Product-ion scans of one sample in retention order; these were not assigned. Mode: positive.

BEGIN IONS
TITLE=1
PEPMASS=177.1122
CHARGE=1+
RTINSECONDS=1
61.0293 999
149.0236 597
89.0605 509
167.0557 266
65.9428 185
169.0354 127
149.0447 60
65.9391 52
107.0531 37
121.0291 33
END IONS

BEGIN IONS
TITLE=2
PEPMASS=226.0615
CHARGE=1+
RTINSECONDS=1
226.0625 999
212.0092 270
210.0306 115
210.0118 55
211.0080 52
91.0578 49
73.0476 39
92.0569 29
77.9846 26
107.1185 25
93.9071 25
END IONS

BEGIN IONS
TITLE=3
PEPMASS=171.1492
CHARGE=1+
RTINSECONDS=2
171.1494 999
72.0452 548
89.0717 541
83.0863 155
55.0551 108
69.0706 76
57.0706 15
125.0969 14
END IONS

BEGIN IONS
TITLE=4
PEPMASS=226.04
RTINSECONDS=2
226.0431 999
212.0086 255
91.0580 47
210.0124 42
210.0311 40
74.0471 31
73.0474 27
211.0074 21
END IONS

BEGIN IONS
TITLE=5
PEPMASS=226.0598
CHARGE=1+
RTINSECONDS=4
226.0624 999
212.0096 339
210.0304 120
210.0113 52
91.0579 45
73.0478 38
75.0443 32
205.0017 28
211.0100 27
74.9425 24
END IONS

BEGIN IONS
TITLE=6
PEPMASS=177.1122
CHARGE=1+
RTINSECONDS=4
61.0293 999
149.0236 614
89.0604 515
167.0554 249
169.0347 132
149.0449 88
107.0531 40
121.0286 34
END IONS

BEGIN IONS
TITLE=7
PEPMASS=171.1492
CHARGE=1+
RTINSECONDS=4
171.1494 999
72.0452 609
89.0716 595
83.0863 187
55.0551 124
69.0707 87
END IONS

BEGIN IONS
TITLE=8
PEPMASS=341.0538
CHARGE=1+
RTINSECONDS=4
91.0580 999
73.0476 412
341.0540 371
285.0094 267
268.9783 156
324.9878 27
269.0105 27
254.9633 26
61.0111 25
END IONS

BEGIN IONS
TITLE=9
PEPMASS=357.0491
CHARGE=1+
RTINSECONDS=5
91.0580 999
73.0476 347
342.9958 95
324.9864 72
129.0350 54
139.0329 51
157.9518 48
END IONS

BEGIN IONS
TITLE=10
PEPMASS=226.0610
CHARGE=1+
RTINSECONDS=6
226.0631 999
212.0085 277
65.9395 220
210.0319 142
91.0580 56
210.0126 50
211.0090 41
92.0574 32
61.9600 27
95.9090 27
END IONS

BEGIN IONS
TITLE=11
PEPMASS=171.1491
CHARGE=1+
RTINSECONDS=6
171.1494 999
72.0452 682
89.0716 607
83.0863 193
66.0565 129
55.0550 127
69.0707 32
97.1018 26
57.0708 20
95.9189 17
96.9408 15
END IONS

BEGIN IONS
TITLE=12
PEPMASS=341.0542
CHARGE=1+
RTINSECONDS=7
91.0580 999
73.0475 384
341.0549 350
285.0100 309
268.9779 187
324.9889 36
303.0189 29
61.0113 28
END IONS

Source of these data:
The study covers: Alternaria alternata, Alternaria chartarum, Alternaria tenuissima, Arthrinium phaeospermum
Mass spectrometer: Q Exactive Plus
Preparation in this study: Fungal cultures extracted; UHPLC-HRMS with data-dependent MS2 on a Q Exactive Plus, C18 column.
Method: UHPLC-HRMS ddMS2 C18 Q Exactive Plus
Data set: environmental fungi dataset 01
Tags: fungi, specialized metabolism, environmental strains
